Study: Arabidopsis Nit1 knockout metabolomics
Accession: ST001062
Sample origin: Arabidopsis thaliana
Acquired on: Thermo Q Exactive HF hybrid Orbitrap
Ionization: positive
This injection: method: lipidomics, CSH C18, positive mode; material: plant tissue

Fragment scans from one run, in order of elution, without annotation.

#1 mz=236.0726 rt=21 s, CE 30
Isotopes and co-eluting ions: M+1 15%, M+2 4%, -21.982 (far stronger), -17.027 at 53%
75.075 [25]; 90.976 [41]; 104.071 [999]; 114.972 [27]; 133.104 [168]; 135.084 [51]; 141.001 [58]; 167.170 [27]; 171.120 [237]; 219.048 [487]; 236.072 [148]

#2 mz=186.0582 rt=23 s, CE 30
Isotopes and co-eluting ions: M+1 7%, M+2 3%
93.057 [10]; 106.065 [58]; 168.048 [20]; 186.058 [999]

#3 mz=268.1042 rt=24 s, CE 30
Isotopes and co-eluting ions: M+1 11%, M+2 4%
136.062 [999]; 268.104 [297]

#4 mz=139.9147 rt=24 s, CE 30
100.197 [980]; 103.042 [993]; 104.316 [979]; 128.395 [999]

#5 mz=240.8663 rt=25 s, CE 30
139.915 [999]; 235.976 [22]

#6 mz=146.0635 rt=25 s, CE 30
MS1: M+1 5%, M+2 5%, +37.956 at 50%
75.026 [56]; 81.033 [57]; 82.065 [287]; 87.027 [268]; 98.060 [217]; 101.042 [367]; 146.062 [999]

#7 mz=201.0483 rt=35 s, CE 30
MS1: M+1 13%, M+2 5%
201.004 [6]; 201.013 [5]; 201.048 [999]; 201.083 [5]; 201.092 [9]

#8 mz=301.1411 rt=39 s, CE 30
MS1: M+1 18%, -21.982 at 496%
106.065 [15]; 107.069 [10]; 195.972 [10]; 209.213 [10]; 215.820 [41]; 301.144 [999]

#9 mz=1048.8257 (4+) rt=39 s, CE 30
70.065 [727]; 72.081 [465]; 86.097 [626]; 120.081 [629]; 183.149 [441]; 211.144 [555]; 360.122 [476]; 866.371 [999]; 867.376 [395]; 928.877 [565]; 929.206 [484]; 1030.084 [327]; 1103.123 [313]; 1103.615 [469]; 1153.146 [334]; 1238.203 [578]; 1238.702 [329]; 1392.793 [481]

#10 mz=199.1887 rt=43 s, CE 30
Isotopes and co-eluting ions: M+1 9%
74.097 [13]; 84.960 [38]; 100.076 [8]; 199.189 [999]

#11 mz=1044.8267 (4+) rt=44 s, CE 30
70.065 [719]; 72.081 [547]; 86.097 [592]; 120.081 [739]; 183.149 [448]; 211.145 [599]; 344.128 [765]; 737.292 [515]; 850.376 [999]; 928.872 [585]; 929.203 [421]; 1030.089 [415]; 1103.613 [574]; 1110.301 [483]; 1153.145 [475]; 1238.203 [632]; 1238.703 [468]; 1392.813 [528]

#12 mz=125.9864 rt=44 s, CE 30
84.960 [999]; 102.970 [172]; 122.877 [25]

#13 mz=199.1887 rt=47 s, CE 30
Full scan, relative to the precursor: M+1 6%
74.097 [15]; 84.960 [35]; 100.076 [8]; 199.189 [999]

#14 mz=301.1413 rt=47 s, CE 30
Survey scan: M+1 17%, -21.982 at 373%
95.939 [9]; 106.065 [13]; 161.096 [16]; 173.133 [20]; 175.149 [9]; 179.212 [8]; 219.209 [13]; 301.143 [999]

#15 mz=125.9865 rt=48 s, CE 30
84.960 [999]; 102.970 [167]

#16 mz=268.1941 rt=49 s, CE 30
183.092 [26]; 184.096 [52]; 211.123 [999]; 219.204 [21]; 253.171 [137]; 268.193 [960]

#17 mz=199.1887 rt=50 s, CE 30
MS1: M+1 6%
74.097 [18]; 84.960 [31]; 100.076 [7]; 199.189 [999]

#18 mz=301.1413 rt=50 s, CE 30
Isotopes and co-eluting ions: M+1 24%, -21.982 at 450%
127.032 [10]; 134.179 [8]; 161.096 [12]; 173.133 [19]; 190.182 [10]; 219.209 [14]; 223.076 [20]; 269.129 [12]; 301.144 [999]

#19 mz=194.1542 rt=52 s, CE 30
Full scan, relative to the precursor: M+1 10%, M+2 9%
98.060 [12]; 104.070 [12]; 135.044 [43]; 194.154 [999]

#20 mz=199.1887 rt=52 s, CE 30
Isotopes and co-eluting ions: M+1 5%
74.097 [17]; 84.960 [27]; 199.189 [999]

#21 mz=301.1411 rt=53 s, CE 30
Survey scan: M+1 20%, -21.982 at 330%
119.085 [9]; 121.859 [10]; 153.055 [9]; 173.132 [11]; 202.762 [9]; 301.143 [999]

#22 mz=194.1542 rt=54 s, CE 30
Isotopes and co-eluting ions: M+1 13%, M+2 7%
98.060 [13]; 104.070 [12]; 129.073 [7]; 135.044 [51]; 194.154 [999]

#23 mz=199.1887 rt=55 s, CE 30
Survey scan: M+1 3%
74.097 [13]; 84.960 [22]; 100.076 [7]; 199.189 [999]

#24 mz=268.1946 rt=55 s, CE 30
167.069 [17]; 183.093 [60]; 184.096 [150]; 211.123 [845]; 253.170 [111]; 268.192 [999]

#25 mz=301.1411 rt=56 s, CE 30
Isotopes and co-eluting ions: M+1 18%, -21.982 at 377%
71.989 [11]; 94.954 [10]; 106.066 [23]; 130.992 [9]; 214.828 [57]; 242.947 [9]; 245.979 [10]; 257.095 [11]; 301.143 [999]

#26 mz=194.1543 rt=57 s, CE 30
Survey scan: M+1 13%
98.060 [14]; 104.071 [17]; 135.044 [45]; 194.154 [999]

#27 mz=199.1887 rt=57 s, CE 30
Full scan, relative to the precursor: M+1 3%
74.097 [15]; 84.960 [22]; 199.189 [999]

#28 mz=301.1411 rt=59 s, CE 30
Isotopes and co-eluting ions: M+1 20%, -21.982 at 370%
215.200 [25]; 215.222 [18]; 252.129 [8]; 283.136 [12]; 301.144 [999]

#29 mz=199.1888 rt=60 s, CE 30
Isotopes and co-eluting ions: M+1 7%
74.097 [15]; 84.960 [16]; 199.189 [999]

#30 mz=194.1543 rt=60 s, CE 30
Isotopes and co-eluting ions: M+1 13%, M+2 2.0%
98.060 [16]; 104.071 [17]; 129.073 [8]; 135.044 [51]; 194.154 [999]

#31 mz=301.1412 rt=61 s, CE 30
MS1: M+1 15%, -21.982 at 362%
106.065 [19]; 141.962 [10]; 219.196 [17]; 301.143 [999]

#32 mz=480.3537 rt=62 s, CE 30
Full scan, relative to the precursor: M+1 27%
81.341 [693]; 172.497 [741]; 219.201 [782]; 219.222 [999]; 257.422 [785]

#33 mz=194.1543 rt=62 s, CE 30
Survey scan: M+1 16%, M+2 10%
98.060 [13]; 104.071 [17]; 135.044 [44]; 194.154 [999]

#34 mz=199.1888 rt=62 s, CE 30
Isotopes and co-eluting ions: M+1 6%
74.096 [15]; 84.960 [18]; 100.076 [8]; 199.189 [999]

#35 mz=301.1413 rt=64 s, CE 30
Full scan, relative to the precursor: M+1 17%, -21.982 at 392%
89.055 [8]; 262.932 [8]; 301.144 [999]

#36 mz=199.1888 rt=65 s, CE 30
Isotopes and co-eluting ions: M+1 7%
74.097 [15]; 84.960 [11]; 199.189 [999]

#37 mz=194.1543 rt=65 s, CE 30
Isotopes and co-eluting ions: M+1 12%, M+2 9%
98.060 [17]; 104.071 [15]; 129.073 [9]; 135.044 [46]; 194.154 [999]

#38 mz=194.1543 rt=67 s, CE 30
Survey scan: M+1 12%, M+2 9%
98.060 [14]; 104.071 [19]; 135.044 [44]; 194.154 [999]

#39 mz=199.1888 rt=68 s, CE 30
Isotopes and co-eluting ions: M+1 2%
74.097 [14]; 84.960 [8]; 199.189 [999]

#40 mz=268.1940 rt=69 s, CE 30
183.092 [25]; 184.096 [39]; 211.123 [999]; 253.170 [144]; 268.193 [935]

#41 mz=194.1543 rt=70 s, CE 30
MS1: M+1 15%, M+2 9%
98.060 [14]; 104.071 [15]; 129.073 [9]; 135.044 [38]; 194.154 [999]

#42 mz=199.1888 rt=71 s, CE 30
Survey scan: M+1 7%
74.097 [14]; 84.960 [12]; 199.189 [999]

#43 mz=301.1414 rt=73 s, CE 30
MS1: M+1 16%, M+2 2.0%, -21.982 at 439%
245.079 [5]; 301.142 [999]

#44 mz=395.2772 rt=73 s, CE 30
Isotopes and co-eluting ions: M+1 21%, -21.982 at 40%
214.972 [20]; 395.277 [999]

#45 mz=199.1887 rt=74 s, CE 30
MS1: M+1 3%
74.097 [17]; 84.960 [12]; 199.189 [999]

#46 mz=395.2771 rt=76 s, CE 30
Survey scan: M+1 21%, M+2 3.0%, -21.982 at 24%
395.277 [999]

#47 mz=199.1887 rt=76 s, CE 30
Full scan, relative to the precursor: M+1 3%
74.096 [16]; 84.960 [13]; 100.076 [8]; 199.189 [999]

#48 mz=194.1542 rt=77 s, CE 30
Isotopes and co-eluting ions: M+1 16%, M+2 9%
98.060 [11]; 104.071 [21]; 135.044 [44]; 194.154 [999]

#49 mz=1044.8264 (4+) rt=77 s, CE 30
70.065 [675]; 72.081 [500]; 86.097 [593]; 120.081 [759]; 183.149 [539]; 211.144 [553]; 360.122 [525]; 367.234 [341]; 866.373 [999]; 923.214 [467]; 923.544 [810]; 923.871 [385]; 1095.619 [376]; 1145.151 [350]; 1229.711 [552]; 1230.206 [560]; 1384.296 [456]; 1384.796 [568]

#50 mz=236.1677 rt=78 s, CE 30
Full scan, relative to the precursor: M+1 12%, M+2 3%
74.985 [25]; 104.071 [999]; 118.064 [26]; 133.105 [117]; 134.118 [26]; 135.084 [112]; 141.001 [102]; 143.089 [27]; 146.134 [27]; 165.084 [22]; 171.120 [199]; 182.133 [26]; 219.048 [486]; 224.953 [25]; 236.168 [546]

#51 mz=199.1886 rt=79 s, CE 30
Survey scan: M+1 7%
74.096 [16]; 84.960 [8]; 199.189 [999]

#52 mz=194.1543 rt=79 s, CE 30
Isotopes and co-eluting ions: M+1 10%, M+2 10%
98.060 [15]; 104.071 [17]; 135.044 [41]; 194.154 [999]

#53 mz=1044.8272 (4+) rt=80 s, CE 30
70.065 [920]; 72.081 [644]; 86.097 [751]; 120.081 [954]; 183.149 [641]; 211.144 [705]; 360.123 [570]; 367.234 [361]; 866.372 [999]; 867.373 [456]; 923.544 [831]; 923.874 [558]; 1095.622 [414]; 1229.714 [486]; 1230.208 [701]; 1230.706 [473]; 1384.797 [563]; 1385.299 [460]

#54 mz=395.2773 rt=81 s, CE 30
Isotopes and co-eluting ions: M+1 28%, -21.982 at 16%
395.277 [999]

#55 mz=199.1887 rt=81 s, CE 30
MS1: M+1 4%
74.097 [18]; 84.960 [9]; 100.076 [9]; 199.189 [999]

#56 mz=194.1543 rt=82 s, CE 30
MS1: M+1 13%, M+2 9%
98.060 [14]; 104.071 [16]; 135.044 [45]; 194.154 [999]

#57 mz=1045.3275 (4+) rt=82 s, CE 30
70.065 [653]; 72.081 [583]; 86.097 [670]; 120.081 [774]; 183.150 [499]; 211.144 [675]; 270.183 [390]; 360.123 [540]; 866.372 [999]; 867.377 [352]; 923.208 [435]; 923.544 [591]; 923.883 [364]; 1229.723 [439]; 1230.209 [484]; 1230.703 [395]; 1384.834 [387]; 1385.308 [344]

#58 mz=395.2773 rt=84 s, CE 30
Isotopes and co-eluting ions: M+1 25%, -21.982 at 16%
395.277 [999]; 395.397 [6]

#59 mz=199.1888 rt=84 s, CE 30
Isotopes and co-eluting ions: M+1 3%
74.097 [21]; 84.960 [8]; 199.189 [999]

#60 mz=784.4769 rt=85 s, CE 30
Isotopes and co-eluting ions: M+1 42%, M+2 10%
86.097 [92]; 125.000 [43]; 184.074 [999]; 784.477 [133]

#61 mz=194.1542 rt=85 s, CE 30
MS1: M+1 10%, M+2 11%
98.060 [16]; 104.071 [16]; 129.073 [8]; 135.044 [43]; 194.154 [999]

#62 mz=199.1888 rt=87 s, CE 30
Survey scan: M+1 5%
74.097 [14]; 84.960 [9]; 199.189 [999]

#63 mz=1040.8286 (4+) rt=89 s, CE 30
70.065 [923]; 72.081 [852]; 86.097 [684]; 120.081 [951]; 183.149 [695]; 211.144 [737]; 326.117 [480]; 344.127 [974]; 737.289 [484]; 850.375 [999]; 923.209 [540]; 923.544 [692]; 923.874 [616]; 1095.624 [557]; 1145.160 [498]; 1230.209 [804]; 1230.707 [544]; 1384.810 [757]

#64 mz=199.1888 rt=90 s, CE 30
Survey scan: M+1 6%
74.097 [17]; 199.189 [999]

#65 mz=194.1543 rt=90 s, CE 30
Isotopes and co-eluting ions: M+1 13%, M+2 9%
98.060 [13]; 104.071 [17]; 135.044 [45]; 194.154 [999]

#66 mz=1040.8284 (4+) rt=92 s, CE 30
70.065 [958]; 72.081 [739]; 86.097 [764]; 120.081 [987]; 183.149 [690]; 211.144 [740]; 326.117 [482]; 344.128 [970]; 491.195 [475]; 737.291 [475]; 850.377 [999]; 923.544 [832]; 923.873 [560]; 1095.621 [537]; 1229.712 [481]; 1230.208 [721]; 1230.707 [526]; 1384.796 [656]

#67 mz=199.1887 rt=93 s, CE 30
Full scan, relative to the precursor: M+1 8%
74.097 [15]; 84.960 [9]; 100.076 [8]; 111.117 [11]; 199.189 [999]

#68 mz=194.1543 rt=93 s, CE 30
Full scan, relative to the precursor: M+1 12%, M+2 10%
98.060 [14]; 104.071 [18]; 129.073 [9]; 135.044 [43]; 194.154 [999]

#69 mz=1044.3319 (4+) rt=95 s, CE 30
70.065 [844]; 72.081 [632]; 86.097 [719]; 120.081 [999]; 183.150 [735]; 211.144 [743]; 358.143 [659]; 367.234 [401]; 864.393 [797]; 923.219 [413]; 923.544 [701]; 923.873 [436]; 1095.616 [408]; 1229.711 [427]; 1230.210 [638]; 1230.703 [404]; 1384.811 [613]; 1385.301 [417]

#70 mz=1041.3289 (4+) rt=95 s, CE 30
70.065 [816]; 72.081 [605]; 86.097 [643]; 120.081 [953]; 183.149 [610]; 211.144 [720]; 326.116 [419]; 344.128 [899]; 491.196 [453]; 850.376 [999]; 923.547 [568]; 923.869 [476]; 1095.626 [539]; 1145.156 [412]; 1229.717 [431]; 1230.213 [691]; 1230.704 [568]; 1384.811 [579]

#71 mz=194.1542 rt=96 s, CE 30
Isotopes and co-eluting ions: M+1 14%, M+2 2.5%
98.060 [13]; 104.071 [19]; 129.073 [11]; 135.044 [40]; 194.154 [999]

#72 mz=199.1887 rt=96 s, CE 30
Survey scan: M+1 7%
74.096 [12]; 111.117 [20]; 199.189 [999]

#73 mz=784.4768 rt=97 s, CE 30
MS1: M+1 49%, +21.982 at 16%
137.060 [40]; 277.180 [74]; 304.264 [999]; 351.217 [39]; 383.243 [54]

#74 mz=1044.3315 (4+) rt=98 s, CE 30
70.065 [992]; 72.081 [727]; 86.097 [768]; 120.081 [999]; 183.149 [652]; 211.144 [939]; 358.144 [676]; 864.389 [794]; 923.540 [556]; 923.870 [496]; 1095.625 [535]; 1104.642 [418]; 1229.712 [404]; 1230.212 [527]; 1230.704 [416]; 1384.310 [486]; 1384.813 [549]; 1385.307 [453]
